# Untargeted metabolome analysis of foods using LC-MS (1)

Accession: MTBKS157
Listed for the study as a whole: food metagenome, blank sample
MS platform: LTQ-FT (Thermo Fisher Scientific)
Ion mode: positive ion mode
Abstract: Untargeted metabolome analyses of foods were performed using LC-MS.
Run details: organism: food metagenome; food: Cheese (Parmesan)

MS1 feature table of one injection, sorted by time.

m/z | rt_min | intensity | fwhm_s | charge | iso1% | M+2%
1021.968 | 47.01 | 2.0e6 | 19 | - | - | -
1362.067 | 47.01 | 1.9e6 | 19 | - | - | -
1226.361 | 47.01 | 1.9e6 | 14 | - | - | -
943.356 | 47.01 | 1.9e6 | 17 | - | - | -
1361.960 | 47.01 | 1.8e6 | 16 | - | - | -
1114.784 | 47.03 | 2.9e6 | 12 | - | - | -
1021.802 | 47.03 | 2.6e6 | 16 | - | - | -
1022.052 | 47.03 | 2.4e6 | 17 | - | - | -
1362.290 | 47.03 | 1.9e6 | 16 | - | - | -
1021.885 | 47.06 | 3.4e6 | 12 | - | - | -
1362.179 | 47.06 | 2.2e6 | 16 | - | - | -
1114.874 | 47.06 | 2.2e6 | 16 | - | - | -
1038.726 | 47.06 | 1.8e6 | 17 | - | - | -
1115.056 | 47.06 | 1.5e6 | 15 | - | - | -
1054.808 | 47.08 | 3.4e6 | 14 | 1 | 11 | -
1054.557 | 47.08 | 2.9e6 | 12 | 2 | 119 | -
1114.602 | 47.08 | 2.4e6 | 14 | - | - | -
1226.163 | 47.08 | 2.3e6 | 16 | - | - | -
1114.510 | 47.08 | 2.2e6 | 14 | - | - | -
1224.824 | 47.08 | 1.9e6 | 14 | - | - | -
1055.310 | 47.08 | 1.8e6 | 12 | - | - | -
1038.643 | 47.08 | 1.8e6 | 15 | - | - | -
958.902 | 47.08 | 1.6e6 | 12 | - | - | -
1021.635 | 47.08 | 1.5e6 | 14 | 2 | 105 | -
1224.538 | 47.11 | 4.3e6 | 11 | - | - | -
1071.470 | 47.11 | 2.8e6 | 11 | - | - | -
1224.108 | 47.11 | 2.7e6 | 11 | 1 | 31 | -
1114.693 | 47.11 | 2.7e6 | 16 | - | - | -
1071.343 | 47.11 | 2.3e6 | 15 | 2 | 70 | -
1114.965 | 47.11 | 2.3e6 | 16 | - | - | -
1021.719 | 47.11 | 2.2e6 | 14 | 2 | 91 | -
1223.966 | 47.11 | 2.1e6 | 8 | 1 | 57 | 91
943.433 | 47.11 | 2.1e6 | 16 | - | - | -
1038.560 | 47.11 | 2.0e6 | 20 | - | - | -
1132.880 | 47.11 | 1.9e6 | 15 | - | - | -
1038.476 | 47.11 | 1.9e6 | 12 | - | - | -
1225.863 | 47.11 | 1.9e6 | 12 | - | - | -
943.279 | 47.11 | 1.8e6 | 16 | - | - | -
1071.218 | 47.11 | 1.7e6 | 15 | 2 | 117 | -
1133.247 | 47.11 | 1.6e6 | 11 | - | - | -
1114.417 | 47.11 | 1.5e6 | 17 | - | - | -
1224.394 | 47.14 | 4.1e6 | 12 | - | - | -
1224.680 | 47.14 | 2.8e6 | 12 | - | - | -
1132.973 | 47.14 | 1.9e6 | 17 | - | - | -
1133.063 | 47.14 | 1.9e6 | 14 | - | - | -
958.670 | 47.14 | 1.8e6 | 14 | - | - | -
1246.072 | 47.14 | 1.7e6 | 16 | - | - | -
1133.153 | 47.14 | 1.7e6 | 15 | - | - | -
958.825 | 47.14 | 1.6e6 | 18 | - | - | -
1245.871 | 47.14 | 1.5e6 | 14 | - | - | -
1224.251 | 47.16 | 2.9e6 | 15 | - | - | -
1226.263 | 47.16 | 2.2e6 | 19 | - | - | -
952.418 | 47.16 | 1.5e6 | 14 | - | - | -
958.746 | 47.19 | 2.4e6 | 14 | - | - | -
1384.410 | 47.19 | 2.0e6 | 15 | - | - | -
1038.393 | 47.19 | 1.7e6 | 15 | - | - | -
890.480 | 47.19 | 1.7e6 | 20 | - | - | -
958.592 | 47.19 | 1.6e6 | 11 | - | - | -
952.307 | 47.19 | 1.5e6 | 15 | 3 | 127 | -
562.822 | 47.21 | 3.1e6 | 15 | 2 | 66 | -
572.345 | 47.31 | 1.9e6 | 19 | - | - | -
994.954 | 47.34 | 1.8e6 | 7 | - | - | -
651.015 | 47.36 | 1.9e6 | 12 | 3 | 101 | -
845.458 | 47.38 | 2.2e6 | 19 | - | - | -
1059.581 | 47.38 | 1.9e6 | 13 | 2 | 120 | -
1413.110 | 47.38 | 1.7e6 | 13 | - | - | -
986.534 | 47.41 | 4.4e6 | 21 | - | - | -
910.262 | 47.41 | 3.5e6 | 15 | - | - | -
1059.831 | 47.41 | 2.4e6 | 13 | 1 | 19 | -
845.673 | 47.41 | 2.2e6 | 16 | - | - | -
845.313 | 47.41 | 1.7e6 | 21 | 2 | 105 | -
986.783 | 47.41 | 1.6e6 | 19 | 1 | 39 | -
1183.439 | 47.43 | 9.6e6 | 16 | - | - | -
1075.764 | 47.43 | 9.0e6 | 16 | - | - | -
1183.240 | 47.43 | 8.9e6 | 16 | - | - | -
1076.128 | 47.43 | 5.4e6 | 16 | - | - | -
910.493 | 47.43 | 5.1e6 | 19 | - | - | -
986.033 | 47.43 | 4.4e6 | 19 | 3 | 180 | -
910.416 | 47.43 | 4.4e6 | 21 | - | - | -
910.647 | 47.43 | 4.3e6 | 16 | - | - | -
1478.550 | 47.43 | 3.6e6 | 19 | 2 | 198 | -
910.724 | 47.43 | 3.2e6 | 18 | 1 | 22 | -
1314.267 | 47.43 | 2.5e6 | 18 | 3 | 319 | -
1183.338 | 47.46 | 9.5e6 | 16 | - | - | -
1076.036 | 47.46 | 7.0e6 | 18 | - | - | -
986.117 | 47.46 | 6.4e6 | 19 | 3 | 117 | -
1183.140 | 47.46 | 6.2e6 | 18 | 2 | 94 | -
1075.673 | 47.46 | 5.9e6 | 19 | - | - | -
1183.040 | 47.46 | 4.6e6 | 15 | 2 | 147 | -
845.529 | 47.46 | 3.1e6 | 15 | - | - | -
985.951 | 47.46 | 2.7e6 | 15 | 3 | 266 | -
845.600 | 47.46 | 2.6e6 | 15 | - | - | -
1183.839 | 47.46 | 2.6e6 | 18 | - | - | -
1076.310 | 47.46 | 2.2e6 | 22 | - | - | -
845.386 | 47.46 | 1.8e6 | 21 | 2 | 82 | -
789.227 | 47.46 | 1.5e6 | 12 | - | - | -
1075.854 | 47.48 | 8.6e6 | 19 | - | - | -
1314.490 | 47.48 | 8.0e6 | 13 | 1 | 11 | -
1075.945 | 47.48 | 7.6e6 | 19 | - | - | -
1075.582 | 47.48 | 4.5e6 | 18 | 1 | 12 | -
1076.220 | 47.48 | 4.2e6 | 21 | 1 | 13 | -
910.338 | 47.48 | 3.2e6 | 19 | - | - | -
1183.739 | 47.48 | 2.8e6 | 19 | - | - | -
910.801 | 47.48 | 2.3e6 | 16 | - | - | -
910.184 | 47.48 | 1.7e6 | 15 | - | - | -
1314.820 | 47.51 | 8.7e6 | 16 | - | - | -
1478.924 | 47.51 | 8.3e6 | 16 | 1 | 6 | -
986.200 | 47.51 | 7.2e6 | 19 | - | - | -
1478.799 | 47.51 | 6.9e6 | 19 | 1 | 10 | -
910.569 | 47.51 | 5.3e6 | 15 | - | - | -
1478.675 | 47.51 | 5.2e6 | 18 | 2 | 113 | -
1479.299 | 47.51 | 4.8e6 | 16 | - | - | -
1315.153 | 47.51 | 4.3e6 | 13 | - | - | -
1314.379 | 47.51 | 3.7e6 | 19 | 3 | 247 | -
1478.425 | 47.51 | 2.7e6 | 16 | 1 | 108 | -
1075.491 | 47.53 | 3.0e6 | 16 | - | - | -
1182.942 | 47.53 | 2.9e6 | 18 | 1 | 44 | -
986.701 | 47.55 | 2.0e6 | 22 | - | - | -
910.878 | 47.55 | 1.8e6 | 16 | - | - | -
1128.501 | 47.63 | 1.8e6 | 7 | - | - | -
1128.374 | 47.65 | 1.8e6 | 9 | - | - | -
1184.149 | 47.73 | 1.7e6 | 14 | - | - | -
1058.028 | 47.78 | 2.1e6 | 11 | - | - | -
1057.846 | 47.78 | 1.8e6 | 13 | - | - | -
1163.629 | 47.78 | 1.7e6 | 11 | - | - | -
988.366 | 47.78 | 1.5e6 | 12 | - | - | -
969.942 | 47.80 | 1.9e6 | 8 | - | - | -
1293.035 | 47.80 | 1.6e6 | 14 | - | - | -
1058.210 | 47.80 | 1.5e6 | 11 | - | - | -
1057.937 | 47.83 | 1.9e6 | 14 | - | - | -
964.044 | 47.86 | 2.2e6 | 12 | - | - | -
1054.449 | 47.86 | 1.9e6 | 13 | - | - | -
1163.729 | 47.86 | 1.5e6 | 14 | - | - | -
1124.611 | 47.86 | 1.5e6 | 19 | - | - | -
963.542 | 47.89 | 4.6e6 | 13 | 1 | 15 | -
1068.851 | 47.89 | 2.5e6 | 12 | - | - | -
1068.601 | 47.89 | 1.8e6 | 13 | 2 | 117 | -
963.041 | 47.89 | 1.7e6 | 12 | - | - | -
963.292 | 47.91 | 3.6e6 | 13 | 2 | 100 | -
1205.082 | 47.91 | 2.0e6 | 10 | - | - | -
1054.511 | 47.91 | 1.8e6 | 12 | 1 | 20 | -
992.540 | 47.91 | 1.7e6 | 12 | - | - | -
1054.637 | 47.94 | 1.7e6 | 15 | - | - | -
1109.860 | 47.97 | 2.2e6 | 11 | 2 | 81 | -
941.039 | 48.00 | 4.7e6 | 13 | 2 | 120 | -
1109.608 | 48.00 | 1.7e6 | 10 | 2 | 124 | -
795.477 | 48.02 | 1.6e6 | 14 | 2 | 79 | -
945.722 | 48.05 | 5.7e6 | 16 | - | - | -
1050.889 | 48.05 | 2.7e6 | 20 | - | - | -
1350.886 | 48.07 | 2.7e7 | 14 | 1 | 8 | -
1350.744 | 48.07 | 2.3e7 | 13 | 1 | 15 | -
1182.399 | 48.07 | 1.9e7 | 18 | - | - | -
1182.026 | 48.07 | 1.9e7 | 16 | 2 | 82 | -
1351.314 | 48.07 | 1.7e7 | 13 | - | - | -
1050.802 | 48.07 | 1.5e7 | 13 | 1 | 7 | -
1051.136 | 48.07 | 1.4e7 | 13 | - | - | -
946.122 | 48.07 | 8.1e6 | 13 | - | - | -
1350.461 | 48.07 | 7.9e6 | 13 | - | - | -
1182.902 | 48.07 | 2.7e6 | 20 | - | - | -
860.111 | 48.07 | 2.5e6 | 15 | - | - | -
1050.667 | 48.07 | 2.1e6 | 11 | - | - | -
1351.028 | 48.10 | 2.9e7 | 13 | 1 | 3 | -
1182.149 | 48.10 | 2.3e7 | 16 | 1 | 5 | -
1351.171 | 48.10 | 2.2e7 | 14 | 1 | 2 | -
1350.602 | 48.10 | 1.4e7 | 13 | 1 | 48 | -
1050.692 | 48.10 | 1.2e7 | 13 | 3 | 147 | -
1351.458 | 48.10 | 1.1e7 | 14 | - | - | -
1182.650 | 48.10 | 1.0e7 | 16 | - | - | -
1181.777 | 48.10 | 5.9e6 | 19 | - | - | -
860.020 | 48.10 | 3.5e6 | 13 | - | - | -
860.203 | 48.10 | 2.6e6 | 16 | - | - | -
859.838 | 48.10 | 2.4e6 | 13 | - | - | -
946.423 | 48.10 | 2.3e6 | 15 | - | - | -
1350.318 | 48.10 | 2.2e6 | 16 | - | - | -
859.930 | 48.10 | 2.2e6 | 13 | - | - | -
1050.469 | 48.10 | 2.1e6 | 11 | - | - | -
946.522 | 48.10 | 1.6e6 | 14 | - | - | -
945.922 | 48.13 | 1.1e7 | 15 | - | - | -
946.022 | 48.13 | 1.0e7 | 13 | - | - | -
945.822 | 48.13 | 8.4e6 | 15 | 2 | 60 | -
946.222 | 48.13 | 6.5e6 | 15 | - | - | -
1050.581 | 48.13 | 5.6e6 | 11 | 3 | 305 | -
945.622 | 48.13 | 3.8e6 | 13 | 1 | 32 | -
860.293 | 48.13 | 2.0e6 | 12 | - | - | -
1182.077 | 48.13 | 1.8e6 | 15 | - | - | -
1182.203 | 48.13 | 1.8e6 | 13 | - | - | -
1181.901 | 48.16 | 1.3e7 | 16 | - | - | -
1182.274 | 48.18 | 2.6e7 | 16 | 1 | 2 | -
1182.775 | 48.18 | 7.0e6 | 16 | - | - | -
1181.652 | 48.18 | 2.3e6 | 16 | - | - | -
1121.772 | 48.21 | 1.9e6 | 12 | 2 | 78 | -
1121.886 | 48.24 | 6.2e7 | 10 | 1 | 13 | -
1121.639 | 48.24 | 3.8e7 | 10 | 2 | 148 | -
1122.388 | 48.24 | 3.4e7 | 12 | 1 | 4 | -
898.314 | 48.24 | 1.3e7 | 15 | - | - | -
1121.391 | 48.24 | 1.1e7 | 12 | - | - | -
1262.817 | 48.24 | 2.4e6 | 7 | - | - | -
748.095 | 48.24 | 2.2e6 | 13 | 3 | 124 | -
748.596 | 48.24 | 1.9e6 | 15 | - | - | -
1262.942 | 48.24 | 1.9e6 | 10 | - | - | -
